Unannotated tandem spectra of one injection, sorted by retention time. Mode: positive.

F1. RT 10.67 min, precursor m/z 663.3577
187.227 / 22 | 189.015 / 23 | 217.018 / 999 | 217.038 / 34 | 327.078 / 87 | 329.174 / 80 | 383.141 / 91 | 397.786 / 23 | 416.360 / 21 | 439.202 / 101 | 469.328 / 699 | 470.334 / 88 | 495.265 / 185 | 551.329 / 36 | 607.390 / 33 | 621.042 / 23

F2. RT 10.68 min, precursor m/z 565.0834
89.060 / 47 | 116.968 / 624 | 118.984 / 38 | 133.086 / 24 | 134.979 / 26 | 159.015 / 29 | 161.031 / 22 | 184.856 / 29 | 195.036 / 999 | 196.040 / 26 | 211.181 / 24 | 252.954 / 23 | 268.949 / 74 | 310.996 / 50 | 329.007 / 88 | 353.044 / 32 | 371.054 / 715 | 372.057 / 42

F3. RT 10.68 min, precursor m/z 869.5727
86.097 / 145 | 125.000 / 82 | 184.073 / 999 | 438.502 / 23 | 675.543 / 104

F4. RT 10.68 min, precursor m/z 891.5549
71.050 / 21 | 71.074 / 27 | 81.071 / 21 | 86.097 / 362 | 92.020 / 59 | 146.982 / 324 | 184.073 / 171 | 514.459 / 700 | 515.461 / 93 | 638.452 / 288 | 639.446 / 26 | 697.525 / 999 | 698.529 / 183 | 709.510 / 53

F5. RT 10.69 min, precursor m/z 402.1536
70.053 / 195 | 83.061 / 135 | 84.069 / 35 | 92.021 / 168 | 92.026 / 34 | 105.070 / 36 | 108.081 / 39 | 118.065 / 33 | 173.021 / 102 | 188.067 / 32 | 198.052 / 44 | 200.068 / 45 | 212.068 / 91 | 216.063 / 45 | 241.094 / 163 | 257.090 / 57 | 267.074 / 43 | 331.130 / 41 | 359.133 / 36 | 374.147 / 999 | 375.150 / 59 | 402.153 / 152

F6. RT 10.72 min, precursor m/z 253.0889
59.061 / 999 | 108.927 / 371 | 116.968 / 516 | 126.937 / 75 | 132.963 / 118 | 150.956 / 38 | 150.974 / 43 | 168.984 / 270 | 193.003 / 38 | 195.036 / 493 | 211.031 / 20

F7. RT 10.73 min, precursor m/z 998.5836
86.097 / 182 | 125.000 / 105 | 184.073 / 999 | 185.077 / 23 | 804.553 / 315 | 805.558 / 54

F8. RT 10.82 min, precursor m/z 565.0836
89.060 / 43 | 116.968 / 612 | 118.984 / 39 | 134.979 / 27 | 159.015 / 26 | 184.856 / 28 | 192.898 / 23 | 195.036 / 999 | 196.040 / 23 | 268.950 / 72 | 310.997 / 60 | 329.007 / 87 | 353.043 / 29 | 371.054 / 573 | 372.057 / 21

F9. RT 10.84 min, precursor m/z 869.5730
86.097 / 146 | 92.021 / 33 | 125.000 / 77 | 184.073 / 999 | 675.543 / 128

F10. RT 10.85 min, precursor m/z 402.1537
69.045 / 35 | 70.053 / 180 | 83.061 / 165 | 84.069 / 39 | 89.060 / 41 | 92.022 / 195 | 105.070 / 37 | 118.066 / 33 | 173.021 / 45 | 188.068 / 39 | 198.052 / 45 | 200.068 / 55 | 212.068 / 113 | 216.063 / 108 | 229.095 / 47 | 241.095 / 186 | 257.089 / 56 | 331.130 / 37 | 359.128 / 40 | 374.147 / 999 | 375.151 / 54 | 402.152 / 137

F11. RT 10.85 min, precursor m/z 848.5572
60.082 / 41 | 86.097 / 190 | 125.000 / 116 | 184.073 / 999 | 780.553 / 29 | 848.555 / 80

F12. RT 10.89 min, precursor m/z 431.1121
57.071 / 22 | 71.086 / 28 | 85.066 / 22 | 92.021 / 71 | 116.968 / 999 | 134.979 / 84 | 151.075 / 35 | 152.989 / 36 | 165.091 / 35 | 167.070 / 146 | 195.036 / 998 | 237.083 / 803 | 238.086 / 34

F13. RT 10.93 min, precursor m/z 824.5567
60.082 / 39 | 86.097 / 181 | 125.000 / 102 | 184.073 / 999 | 185.077 / 23 | 788.582 / 28 | 824.560 / 93

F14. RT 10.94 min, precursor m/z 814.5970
60.081 / 31 | 86.097 / 163 | 104.107 / 22 | 125.000 / 89 | 184.073 / 999 | 185.077 / 23 | 544.340 / 163

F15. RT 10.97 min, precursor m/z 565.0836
89.060 / 66 | 116.968 / 586 | 118.984 / 34 | 133.086 / 26 | 134.978 / 26 | 159.015 / 33 | 184.856 / 31 | 192.898 / 22 | 195.036 / 999 | 196.039 / 26 | 268.949 / 70 | 310.996 / 62 | 329.007 / 98 | 353.044 / 29 | 371.054 / 675 | 372.055 / 28

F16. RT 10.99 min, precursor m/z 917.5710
71.074 / 31 | 86.097 / 272 | 92.024 / 28 | 146.982 / 223 | 184.073 / 71 | 500.482 / 30 | 540.475 / 699 | 541.478 / 122 | 664.467 / 265 | 665.473 / 38 | 723.541 / 999 | 724.544 / 175

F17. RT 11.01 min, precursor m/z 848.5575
60.082 / 34 | 86.097 / 184 | 125.000 / 96 | 184.073 / 999 | 185.077 / 28 | 848.554 / 118

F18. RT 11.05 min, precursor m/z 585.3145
73.029 / 41 | 81.070 / 22 | 89.060 / 31 | 92.018 / 41 | 92.024 / 105 | 116.968 / 641 | 195.036 / 999 | 344.286 / 20 | 428.443 / 23

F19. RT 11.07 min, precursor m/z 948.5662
86.097 / 167 | 125.000 / 89 | 184.073 / 999 | 754.537 / 287 | 755.541 / 63

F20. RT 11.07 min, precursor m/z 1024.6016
86.097 / 186 | 125.000 / 111 | 184.073 / 999 | 830.569 / 318 | 831.574 / 60

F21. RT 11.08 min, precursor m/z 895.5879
86.097 / 139 | 125.000 / 79 | 184.073 / 999 | 701.559 / 129 | 702.561 / 26

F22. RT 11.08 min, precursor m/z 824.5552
60.082 / 36 | 86.097 / 180 | 125.000 / 105 | 184.073 / 999 | 185.077 / 20 | 824.558 / 109

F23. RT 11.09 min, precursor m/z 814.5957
60.082 / 32 | 86.097 / 154 | 104.107 / 27 | 125.000 / 82 | 184.073 / 999 | 185.076 / 54 | 544.340 / 167 | 545.340 / 21 | 782.567 / 29

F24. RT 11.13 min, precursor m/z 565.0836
89.060 / 74 | 92.022 / 40 | 116.968 / 639 | 118.984 / 42 | 133.086 / 42 | 159.015 / 23 | 184.856 / 24 | 192.897 / 22 | 195.036 / 999 | 196.039 / 21 | 268.949 / 71 | 310.997 / 69 | 329.007 / 90 | 353.042 / 26 | 371.054 / 727 | 372.057 / 34 | 547.331 / 25

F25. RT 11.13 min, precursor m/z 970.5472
71.074 / 20 | 79.055 / 21 | 81.070 / 24 | 86.097 / 277 | 91.054 / 24 | 92.020 / 61 | 92.025 / 24 | 95.086 / 37 | 146.982 / 453 | 184.073 / 110 | 285.241 / 72 | 471.041 / 25 | 571.470 / 83 | 593.452 / 386 | 594.455 / 38 | 717.449 / 140 | 776.520 / 999 | 776.642 / 22 | 777.521 / 219

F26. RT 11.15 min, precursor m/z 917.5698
86.097 / 254 | 146.982 / 261 | 184.074 / 82 | 540.475 / 726 | 541.476 / 95 | 664.467 / 220 | 723.540 / 999 | 724.543 / 136

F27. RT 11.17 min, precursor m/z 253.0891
59.061 / 999 | 108.927 / 402 | 116.968 / 515 | 126.937 / 43 | 132.963 / 105 | 150.956 / 38 | 168.984 / 263 | 193.003 / 40 | 195.036 / 421 | 211.031 / 40

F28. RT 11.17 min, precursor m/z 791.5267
69.070 / 37 | 71.074 / 46 | 81.070 / 44 | 86.097 / 608 | 92.020 / 181 | 104.107 / 28 | 125.000 / 93 | 125.060 / 23 | 134.970 / 28 | 139.936 / 27 | 146.981 / 341 | 162.956 / 32 | 184.073 / 999 | 302.172 / 26 | 310.310 / 96 | 498.797 / 29 | 540.476 / 711 | 541.476 / 63 | 664.468 / 187 | 723.542 / 756 | 724.541 / 115 | 733.418 / 43

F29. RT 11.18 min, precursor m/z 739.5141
86.097 / 333 | 104.108 / 23 | 125.000 / 100 | 162.956 / 156 | 184.073 / 999 | 185.077 / 68 | 680.438 / 115 | 739.514 / 296

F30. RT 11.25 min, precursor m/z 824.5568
60.082 / 30 | 86.097 / 176 | 125.000 / 93 | 184.073 / 999 | 185.077 / 21 | 824.557 / 129

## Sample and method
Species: Homo sapiens
MS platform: Q-Exactive MS
Study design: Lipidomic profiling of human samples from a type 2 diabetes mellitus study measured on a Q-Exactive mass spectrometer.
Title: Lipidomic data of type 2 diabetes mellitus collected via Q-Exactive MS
